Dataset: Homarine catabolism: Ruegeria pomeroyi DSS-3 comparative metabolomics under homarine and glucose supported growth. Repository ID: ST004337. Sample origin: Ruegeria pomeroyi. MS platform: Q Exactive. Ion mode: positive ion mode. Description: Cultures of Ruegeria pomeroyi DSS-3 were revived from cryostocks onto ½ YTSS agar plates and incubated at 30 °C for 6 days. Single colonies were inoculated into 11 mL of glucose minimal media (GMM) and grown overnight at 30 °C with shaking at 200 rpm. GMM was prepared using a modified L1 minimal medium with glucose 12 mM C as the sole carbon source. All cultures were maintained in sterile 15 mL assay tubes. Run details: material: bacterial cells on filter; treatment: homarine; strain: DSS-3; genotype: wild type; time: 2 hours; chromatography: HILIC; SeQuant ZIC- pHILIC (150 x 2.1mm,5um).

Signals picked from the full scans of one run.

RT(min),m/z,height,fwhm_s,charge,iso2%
24.13,128.0820,1.1e5,19,-,-
24.13,135.1018,3.2e4,20,-,-
24.13,193.1338,2.0e4,7,-,-
24.13,127.0752,2.0e4,17,-,-
24.13,284.9884,1.7e4,15,-,-
24.15,234.9179,1.9e4,12,-,-
24.15,180.1244,1.8e4,12,-,-
24.15,199.1805,1.6e4,11,-,-
24.16,344.9554,3.2e4,100,-,-
24.16,113.0349,2.3e4,15,-,-
24.16,199.9498,2.1e4,5,-,-
24.16,114.9682,2.0e4,9,-,-
24.16,237.0011,1.9e4,7,-,-
24.16,143.1067,1.7e4,40,-,-
24.18,90.5264,4.5e4,58,-,-
24.18,132.1021,2.3e4,33,-,-
24.19,167.1068,2.9e4,11,-,-
24.19,239.9322,2.4e4,30,-,-
24.19,155.0564,1.8e4,21,-,-
24.19,186.1854,1.7e4,17,-,-
24.19,252.8708,1.7e4,7,-,-
24.19,218.9487,1.7e4,15,-,-
24.19,186.1125,1.6e4,8,-,-
24.19,204.1238,1.6e4,8,-,-
24.21,111.0395,6.2e4,73,-,-
24.21,150.0268,2.6e4,36,-,-
24.21,113.0601,2.3e4,43,-,-
24.21,300.9657,2.1e4,45,-,-
24.21,100.0591,2.1e4,16,-,-
24.21,182.0925,2.0e4,33,-,-
24.21,156.1020,1.6e4,13,-,-
24.22,130.9330,8.0e4,65,-,-
24.22,144.0430,2.2e4,5,-,-
24.22,487.8905,1.9e4,6,-,-
24.22,393.9481,1.6e4,8,-,-
24.22,150.0914,1.6e4,8,-,-
24.24,183.1242,3.8e4,18,-,-
24.24,284.8671,2.5e4,23,-,-
24.24,141.0474,2.5e4,14,-,-
24.24,97.0653,2.4e4,48,-,-
24.24,140.1183,1.8e4,13,-,-
24.24,239.0275,1.7e4,23,-,-
24.25,61.0512,2.4e4,26,-,-
24.25,308.8856,1.8e4,9,-,-
24.25,126.0776,1.7e4,7,-,-
24.25,140.9715,1.6e4,31,-,-
24.25,203.0069,1.6e4,6,-,-
24.25,157.0610,1.6e4,10,-,-
24.25,124.0041,1.6e4,5,-,-
24.27,152.1184,1.9e4,5,-,-
24.27,198.1490,1.9e4,17,-,-
24.27,101.0602,1.8e4,46,-,-
24.27,98.0798,1.8e4,37,-,-
24.27,114.1029,1.8e4,19,-,-
24.27,157.0972,1.7e4,24,-,-
24.27,86.0734,1.6e4,23,-,-
24.27,125.0599,1.6e4,14,-,-
24.29,171.9594,9.1e4,123,-,-
24.29,144.1132,3.8e4,18,-,-
24.29,143.9969,3.1e4,62,-,-
24.29,149.0598,2.3e4,55,-,-
24.29,157.0861,2.2e4,12,-,-
24.29,234.1337,2.2e4,27,-,-
24.29,158.0813,1.8e4,21,-,-
24.29,195.0878,1.7e4,8,-,-
24.29,273.1268,1.6e4,8,-,-
24.29,230.0648,1.6e4,11,-,-
24.30,82.0144,4.8e4,55,-,-
24.30,230.0848,3.4e4,21,-,-
24.30,303.9028,2.5e4,14,-,-
24.30,263.9108,2.2e4,8,-,-
24.30,102.0684,1.9e4,10,-,-
24.30,172.1162,1.9e4,32,-,-
24.30,115.0698,1.7e4,19,-,-
24.30,61.0292,1.7e4,11,-,-
24.32,97.0652,2.5e4,9,-,-
24.32,144.1020,2.3e4,52,-,-
24.32,172.0969,2.3e4,22,-,-
24.32,109.0652,2.3e4,8,-,-
24.32,215.9735,2.2e4,64,-,-
24.32,392.2874,1.9e4,42,-,-
24.32,293.9888,1.8e4,7,-,-
24.33,113.0349,2.2e4,10,-,-
24.33,97.0513,1.9e4,15,-,-
24.35,105.0451,2.1e4,17,-,-
24.35,97.0081,2.0e4,19,-,-
24.36,195.0653,2.8e4,72,-,-
24.36,102.0135,2.6e4,94,-,-
24.38,157.1224,2.9e4,16,-,-
24.38,99.0673,2.0e4,14,-,-
24.38,145.9344,1.9e4,29,-,-
24.40,105.0663,7.9e4,29,-,-
24.40,167.0129,7.5e4,125,-,-
24.40,195.9744,5.1e4,127,-,-
24.40,123.0999,2.9e4,7,-,-
24.40,60.0674,2.4e4,47,-,-
24.40,256.9835,2.2e4,9,-,-
24.40,113.0792,2.1e4,28,-,-
24.40,219.9709,2.0e4,11,-,-
24.41,108.0812,2.3e4,32,-,-
24.41,153.9578,2.3e4,8,-,-
24.41,375.9254,1.9e4,8,-,-
24.41,122.5474,1.9e4,13,-,-
24.43,119.0398,1.5e5,116,-,-
24.43,123.0919,2.1e4,13,-,-
24.44,114.0746,2.6e4,50,-,-
24.44,184.1082,2.0e4,10,-,-
24.46,125.9865,3.8e4,55,-,-
24.46,101.9847,3.0e4,42,-,-
24.46,183.1017,2.6e4,29,-,-
24.46,141.0473,2.2e4,5,-,-
24.46,256.1657,2.1e4,27,-,-
24.46,199.9495,2.0e4,12,-,-
24.46,396.9134,1.9e4,6,-,-
24.46,125.0963,1.9e4,20,-,-
24.46,189.9700,1.6e4,7,-,-
24.47,197.1035,2.7e4,13,-,-
24.47,115.0757,2.6e4,27,-,-
24.47,123.1171,2.2e4,55,-,-
24.47,114.9682,2.2e4,10,-,-
24.47,134.0714,2.0e4,8,-,-
24.47,87.0640,1.7e4,9,-,-
24.49,199.1693,2.2e4,28,-,-
24.49,148.0870,2.0e4,15,-,-
24.50,183.0782,2.2e4,10,-,-
24.50,112.0397,2.1e4,37,-,-
24.50,370.9822,1.8e4,6,-,-
24.52,139.0979,1.4e5,32,-,-
24.52,100.0248,9.5e4,74,-,-
24.52,137.0502,9.0e4,96,-,-
24.52,144.1132,8.6e4,27,-,-
24.52,129.1218,2.7e4,19,-,-
24.52,155.9944,2.5e4,24,-,-
24.52,419.9154,2.2e4,9,-,-
24.52,200.1281,2.1e4,9,-,-
24.52,124.0759,2.1e4,5,-,-
24.52,184.0376,1.7e4,14,-,-
24.52,162.0874,1.6e4,5,-,-
24.53,220.9196,4.3e4,70,-,-
24.53,148.0605,3.1e4,83,-,-
24.53,144.1020,2.9e4,28,-,-
24.53,92.0711,2.1e4,8,-,-
24.53,232.1139,1.9e4,20,-,-
24.53,198.1488,1.8e4,5,-,-
24.53,164.1072,1.6e4,5,-,-
24.55,88.0511,9.4e4,53,-,-
24.55,211.9521,4.1e4,120,-,-
24.55,260.9122,3.0e4,63,-,-
24.55,112.0954,2.4e4,20,-,-
24.55,196.9671,2.2e4,11,-,-
24.55,129.0912,2.0e4,27,-,-
24.55,334.0896,2.0e4,13,-,-
24.55,195.0878,2.0e4,12,-,-
24.56,244.1909,2.2e4,44,-,-
24.56,126.0551,2.2e4,8,-,-
24.56,157.0609,1.6e4,13,-,-
24.58,240.1424,2.1e4,76,-,-
24.58,256.9759,2.1e4,4,-,-
24.58,141.0474,2.0e4,7,-,-
24.58,536.1647,1.9e4,6,-,-
24.58,117.0297,1.8e4,8,-,-
24.59,127.0754,3.0e4,26,-,-
24.59,91.0422,2.5e4,50,-,-
24.59,122.0451,2.4e4,12,-,-
24.59,161.0922,2.0e4,20,-,-
24.59,303.9028,1.9e4,13,-,-
24.63,140.9973,3.6e4,54,-,-
24.63,155.0564,2.5e4,38,-,-
24.63,139.0503,2.5e4,58,-,-
24.63,113.0349,2.5e4,21,-,-
24.63,315.9707,2.3e4,12,-,-
24.63,188.1281,2.2e4,35,-,-
24.63,239.9642,2.2e4,7,-,-
24.63,218.9487,2.2e4,9,-,-
24.63,123.9626,2.1e4,14,-,-
24.63,164.0820,2.1e4,61,-,-
24.63,226.9364,1.9e4,25,-,-
24.63,60.0365,1.6e4,24,-,-
24.64,127.0479,5.6e4,30,-,-
24.64,77.0394,3.6e4,26,-,-
24.64,148.9435,2.7e4,60,-,-
24.64,100.0591,2.3e4,24,-,-
24.64,169.0722,1.8e4,8,-,-
24.64,123.9176,1.7e4,6,-,-
24.64,203.0066,1.7e4,7,-,-
24.66,161.0502,2.0e5,125,-,-
24.66,138.0663,9.9e4,48,-,-
24.66,154.9479,2.9e4,45,-,-
24.66,91.0546,2.8e4,19,-,-
24.66,98.9951,2.8e4,17,-,-
24.66,131.9743,1.6e4,6,-,-
24.66,89.0796,1.6e4,5,-,-
24.67,120.0238,1.4e5,73,-,-
24.67,182.0776,1.2e5,68,-,-
24.67,219.9295,2.5e4,42,-,-
24.67,137.0710,2.4e4,45,-,-
24.67,213.0774,2.2e4,7,-,-
24.67,392.2875,2.0e4,6,-,-
24.67,230.0648,2.0e4,6,-,-
24.67,121.9664,1.9e4,8,-,-
